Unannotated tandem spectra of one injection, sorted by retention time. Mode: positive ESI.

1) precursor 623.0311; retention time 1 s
540.002   100;
623.030   89;
477.989   68;
393.970   37;
475.997   33;
351.958   19;
455.987   18;
541.023   18;
558.021   18;
415.972   18

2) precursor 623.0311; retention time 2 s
540.006   100;
623.029   86;
477.987   38;
540.998   37;
475.995   35;
415.975   32;
558.018   22;
393.970   19;
455.989   19;
416.967   17

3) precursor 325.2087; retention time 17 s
100.060   100;
155.093   43;
325.210   36;
112.093   34;
171.123   21;
140.088   16;
156.097   12;
84.067   11;
180.874   10;
129.083   9

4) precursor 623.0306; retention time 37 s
540.006   100;
623.030   83;
477.993   52;
475.994   49;
558.013   39;
455.980   19;
393.968   18;
413.975   14;
415.969   14;
541.012   14

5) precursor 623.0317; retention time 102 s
540.004   100;
623.032   90;
558.017   52;
477.988   37;
393.968   23;
540.058   22;
455.994   21;
475.991   21;
309.956   16;
331.956   16

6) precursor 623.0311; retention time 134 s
540.006   100;
623.032   92;
558.019   35;
477.987   27;
455.987   23;
475.990   22;
416.966   21;
415.968   19;
393.965   17;
351.960   16

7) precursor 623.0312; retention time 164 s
623.033   100;
540.000   75;
393.968   29;
558.017   28;
457.985   24;
477.987   23;
455.995   22;
475.990   19;
188.011   19;
333.947   18

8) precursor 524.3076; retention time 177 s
314.169   100;
217.119   62;
272.156   32;
218.120   29;
211.145   27;
315.169   26;
126.052   22;
187.108   21;
296.150   19;
100.076   19

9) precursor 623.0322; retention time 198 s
623.031   100;
540.007   85;
393.970   30;
558.021   24;
455.982   23;
331.958   21;
125.992   20;
475.995   19;
542.008   16;
274.987   16

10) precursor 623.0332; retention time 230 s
623.029   100;
540.006   85;
558.013   28;
477.988   23;
320.124   18;
405.211   17;
413.970   14;
388.196   13;
263.096   13;
286.142   13

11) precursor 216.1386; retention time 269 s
159.069   100;
146.061   40;
184.076   36;
216.137   33;
156.087   30;
130.065   27;
172.078   19;
183.068   14;
158.893   13;
93.060   13

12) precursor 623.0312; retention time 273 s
623.028   100;
540.006   84;
558.018   41;
477.990   39;
353.958   29;
455.982   27;
413.972   26;
287.943   23;
354.942   22;
291.933   21

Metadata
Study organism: Homo sapiens
MS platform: maXis
Preparation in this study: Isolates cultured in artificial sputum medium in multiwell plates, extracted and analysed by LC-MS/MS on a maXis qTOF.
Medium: artificial sputum medium
Material: culture
Dataset: CF Strains ASM Media
Tags: Cystic Fibrosis, isolates, pathogen
Accession: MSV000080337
